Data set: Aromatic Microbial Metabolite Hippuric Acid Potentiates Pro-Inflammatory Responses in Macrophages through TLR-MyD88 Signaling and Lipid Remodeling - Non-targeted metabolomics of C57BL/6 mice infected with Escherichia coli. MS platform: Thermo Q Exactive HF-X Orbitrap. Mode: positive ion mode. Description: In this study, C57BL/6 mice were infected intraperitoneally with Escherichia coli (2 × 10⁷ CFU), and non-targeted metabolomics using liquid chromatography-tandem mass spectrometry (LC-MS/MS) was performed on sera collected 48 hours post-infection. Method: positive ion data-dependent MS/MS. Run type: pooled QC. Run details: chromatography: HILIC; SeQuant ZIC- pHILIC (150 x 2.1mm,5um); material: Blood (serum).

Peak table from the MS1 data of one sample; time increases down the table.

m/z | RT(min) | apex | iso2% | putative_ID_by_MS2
102.0665 | 5.02 | 1.1e7 | - |
218.1392 | 5.02 | 8.5e6 | - |
85.1324 | 5.04 | 2.7e7 | - |
76.0759 | 5.04 | 1.0e7 | - |
114.0665 | 5.06 | 8.3e6 | - |
61.0399 | 5.08 | 2.7e8 | - |
166.0867 | 5.08 | 2.9e7 | - |
120.0812 | 5.08 | 1.3e7 | 22 | C8H10N+
212.0956 | 5.08 | 1.2e7 | - |
85.1324 | 5.09 | 3.3e7 | - |
76.0759 | 5.09 | 1.1e7 | - |
102.0665 | 5.09 | 9.1e6 | - |
120.0812 | 5.11 | 1.5e7 | - |
120.0813 | 5.12 | 1.7e7 | - |
61.0400 | 5.13 | 2.3e8 | - |
121.0724 | 5.13 | 8.3e7 | - |
166.0867 | 5.13 | 5.0e7 | - |
85.1324 | 5.13 | 4.5e7 | - |
137.0462 | 5.13 | 1.2e7 | - |
114.0666 | 5.15 | 1.0e7 | - |
85.1325 | 5.16 | 5.2e7 | - |
76.0759 | 5.16 | 1.8e7 | - |
85.1325 | 5.20 | 5.6e7 | - |
114.0666 | 5.20 | 1.2e7 | - |
120.0812 | 5.22 | 4.8e7 | - |
85.1325 | 5.25 | 6.3e7 | - |
114.0666 | 5.25 | 1.3e7 | - |
76.0759 | 5.26 | 2.6e7 | - |
85.1324 | 5.30 | 8.8e7 | - |
129.1050 | 5.30 | 9.7e6 | - |
76.0759 | 5.32 | 2.7e7 | - |
151.0969 | 5.32 | 7.1e6 | - | C6H15O4+
114.0666 | 5.33 | 1.4e7 | - |
61.0400 | 5.34 | 1.0e8 | - |
120.0811 | 5.34 | 6.6e7 | - | C8H10N+
166.0867 | 5.36 | 1.5e8 | - | C9H12NO2+
76.0759 | 5.36 | 3.1e7 | - |
176.1140 | 5.36 | 2.5e7 | - |
167.0900 | 5.36 | 1.5e7 | - |
129.1050 | 5.36 | 9.9e6 | - |
144.1023 | 5.36 | 9.2e6 | - |
120.0812 | 5.37 | 6.5e7 | - |
212.0956 | 5.37 | 2.3e7 | - |
189.0875 | 5.38 | 9.9e6 | - |
198.0878 | 5.38 | 7.7e6 | - | N-Acetylhistidine, C8H11N3O3 [M+H]+
85.1324 | 5.41 | 9.6e7 | - |
76.0759 | 5.41 | 2.6e7 | - |
151.0970 | 5.41 | 6.6e6 | - |
166.0867 | 5.43 | 1.3e8 | - | C9H12NO2+
176.1140 | 5.43 | 2.5e7 | - |
212.0956 | 5.43 | 2.4e7 | - |
189.0875 | 5.43 | 1.0e7 | - |
198.0878 | 5.44 | 8.0e6 | - | N-Acetylhistidine, C8H11N3O3 [M+H]+
61.0400 | 5.45 | 1.1e8 | - |
85.1324 | 5.45 | 1.0e8 | - |
76.0759 | 5.47 | 2.5e7 | - |
118.0866 | 5.47 | 7.3e6 | - |
61.0400 | 5.48 | 8.5e7 | - |
129.1050 | 5.48 | 7.6e6 | - |
118.0866 | 5.51 | 2.1e7 | - |
61.0400 | 5.54 | 9.4e7 | - |
85.1325 | 5.54 | 7.2e7 | - |
76.0759 | 5.54 | 1.8e7 | - |
118.0866 | 5.54 | 1.7e7 | - |
85.1324 | 5.56 | 6.4e7 | - |
121.0724 | 5.56 | 2.5e7 | - |
212.0956 | 5.56 | 2.0e7 | - |
204.1236 | 5.56 | 1.2e7 | - |
198.0879 | 5.56 | 7.3e6 | - | N-Acetylhistidine, C8H11N3O3 [M+H]+
118.0866 | 5.59 | 6.4e7 | - |
61.0400 | 5.60 | 8.2e7 | - |
61.0400 | 5.62 | 8.6e7 | - |
85.1325 | 5.62 | 4.0e7 | - |
118.0866 | 5.66 | 1.8e8 | - |
61.0400 | 5.69 | 8.7e7 | - |
212.0956 | 5.70 | 2.2e7 | - |
204.1236 | 5.71 | 8.0e7 | - | C9H18NO4+
112.0509 | 5.71 | 1.5e7 | - | C4H6N3O+
104.0709 | 5.73 | 7.3e6 | - |
61.0400 | 5.74 | 8.2e7 | - |
119.0899 | 5.76 | 1.5e7 | - |
189.0875 | 5.77 | 1.4e7 | - |
61.0400 | 5.78 | 7.2e7 | - |
120.0811 | 5.78 | 9.1e6 | - |
130.0503 | 5.78 | 7.6e6 | - | C5H8NO3+
85.1325 | 5.80 | 2.0e7 | - |
132.1023 | 5.80 | 1.2e7 | - |
212.0956 | 5.81 | 2.3e7 | - |
189.0875 | 5.82 | 1.6e7 | - |
118.0865 | 5.84 | 5.7e8 | - |
204.1236 | 5.85 | 2.2e8 | - | C9H18NO4+
132.1023 | 5.89 | 5.1e7 | - |
118.0864 | 5.90 | 8.6e8 | - |
61.0399 | 5.95 | 2.3e7 | - |
204.1235 | 5.97 | 4.7e8 | 1 | C9H18NO4+
132.1023 | 5.97 | 1.9e8 | - |
212.0956 | 5.97 | 4.0e7 | - |
104.0709 | 5.97 | 1.0e7 | - |
85.1324 | 5.98 | 1.2e7 | - |
139.1194 | 5.98 | 1.2e7 | - |
118.0865 | 5.99 | 1.2e9 | - |
166.0868 | 5.99 | 1.4e7 | - | C9H12NO2+
139.1194 | 6.04 | 1.8e7 | - |
85.0287 | 6.04 | 8.3e6 | - |
496.3408 | 6.04 | 6.9e6 | - | LPC 16:0, C24H50NO7P [M+H]+
104.0709 | 6.08 | 1.3e7 | - |
118.0865 | 6.10 | 1.2e9 | - |
119.0899 | 6.10 | 7.1e7 | - |
139.1195 | 6.10 | 2.1e7 | - |
171.1132 | 6.10 | 8.1e6 | - |
204.1236 | 6.11 | 6.3e8 | 1 | C9H18NO4+
132.1023 | 6.11 | 2.2e8 | - |
86.0967 | 6.11 | 3.2e7 | - | C5H12N+
133.1056 | 6.11 | 1.4e7 | - |
118.0866 | 6.15 | 9.4e8 | - |
61.0400 | 6.15 | 1.2e7 | - |
194.0851 | 6.16 | 9.2e6 | - | C7H16NO3S+
118.0865 | 6.23 | 5.1e8 | - |
61.0400 | 6.23 | 1.3e7 | - |
194.0851 | 6.23 | 1.1e7 | - |
171.1132 | 6.23 | 1.1e7 | - |
104.0709 | 6.24 | 1.7e7 | - |
132.1023 | 6.25 | 1.7e8 | - |
61.0400 | 6.29 | 9.6e6 | - |
86.0967 | 6.34 | 3.1e7 | - |
194.0851 | 6.34 | 1.3e7 | - | C7H16NO3S+
118.0866 | 6.35 | 3.2e8 | - |
86.0967 | 6.36 | 3.5e7 | - | C5H12N+
104.0709 | 6.36 | 1.9e7 | - |
205.1272 | 6.39 | 1.1e7 | - |
92.1106 | 6.39 | 7.0e6 | - |
132.1023 | 6.43 | 1.7e8 | - |
86.0967 | 6.43 | 3.8e7 | - | C5H12N+
139.1195 | 6.43 | 2.9e7 | - |
92.1106 | 6.43 | 6.8e6 | - |
150.0588 | 6.44 | 1.6e7 | - | Methionine, C5H11NO2S [M+H]+
171.1133 | 6.44 | 1.2e7 | - |
194.0852 | 6.46 | 1.3e7 | - |
138.0554 | 6.47 | 2.6e7 | - |
133.1057 | 6.50 | 7.9e6 | - |
150.0588 | 6.51 | 4.4e7 | - | Methionine, C5H11NO2S [M+H]+
248.1499 | 6.51 | 1.9e7 | - | CAR 4:0;O, C11H21NO5 [M+H]+
212.0957 | 6.54 | 1.0e8 | - |
138.0554 | 6.54 | 4.1e7 | - |
133.0322 | 6.55 | 1.0e7 | - | C5H9O2S+
204.1237 | 6.60 | 2.2e7 | - | C9H18NO4+
150.0588 | 6.61 | 1.0e8 | - |
118.0866 | 6.61 | 7.0e7 | - |
138.0554 | 6.61 | 4.2e7 | - |
212.0957 | 6.65 | 1.2e8 | - |
104.0709 | 6.65 | 2.6e7 | - |
194.0852 | 6.65 | 1.3e7 | - | C7H16NO3S+
171.1133 | 6.65 | 1.1e7 | - |
118.0866 | 6.68 | 5.4e7 | - |
133.0322 | 6.68 | 1.7e7 | 4 | C5H9O2S+
150.0588 | 6.69 | 1.1e8 | 4 | Methionine, C5H11NO2S [M+H]+
156.0726 | 6.69 | 2.8e7 | - |
104.0709 | 6.72 | 4.3e7 | - |
132.1023 | 6.72 | 1.9e7 | - |
212.0956 | 6.75 | 1.3e8 | - |
61.0400 | 6.75 | 8.7e6 | - |
104.0709 | 6.79 | 7.7e7 | - |
188.0712 | 6.80 | 7.9e6 | - |
148.0431 | 6.80 | 7.8e6 | - |
112.0509 | 6.83 | 1.5e7 | - |
104.0709 | 6.84 | 1.1e8 | - |
104.0709 | 6.88 | 1.4e8 | - |
104.0709 | 6.93 | 1.4e8 | - |
112.0509 | 6.93 | 2.0e7 | - |
244.0935 | 6.93 | 1.4e7 | 1 |
212.0957 | 6.97 | 1.6e8 | - |
204.1237 | 6.97 | 2.6e7 | - | C9H18NO4+
194.0852 | 6.97 | 1.4e7 | - |
171.1133 | 6.97 | 1.3e7 | - |
132.1023 | 6.98 | 7.8e6 | - |
159.0922 | 7.02 | 2.6e7 | - | C10H11N2+
146.0605 | 7.02 | 7.8e6 | - |
167.1548 | 7.02 | 6.8e6 | - | C10H19N2+
205.0978 | 7.03 | 1.4e8 | 1 | C11H13N2O2+
188.0712 | 7.03 | 1.2e8 | 1 |
194.0852 | 7.03 | 1.1e7 | - |
227.0797 | 7.03 | 9.2e6 | - |
146.0605 | 7.06 | 7.4e6 | - |
104.0709 | 7.08 | 4.9e7 | - |
133.0612 | 7.09 | 8.5e6 | - |
118.0866 | 7.12 | 9.4e7 | - |
130.0867 | 7.12 | 7.0e6 | - |
104.0709 | 7.13 | 2.7e7 | - |
133.0612 | 7.15 | 1.3e7 | - |
167.1548 | 7.18 | 1.2e7 | - | C10H19N2+
194.0851 | 7.18 | 1.0e7 | - | C7H16NO3S+
118.0866 | 7.19 | 1.5e8 | - |
72.0810 | 7.19 | 1.3e7 | - |
130.0867 | 7.20 | 1.9e7 | - |
115.0506 | 7.20 | 1.7e7 | - |
212.0956 | 7.23 | 1.6e8 | - |
130.0867 | 7.23 | 2.0e7 | - |
116.0710 | 7.24 | 3.3e7 | - |
118.0866 | 7.27 | 2.6e8 | - |
115.0506 | 7.27 | 5.3e7 | - |
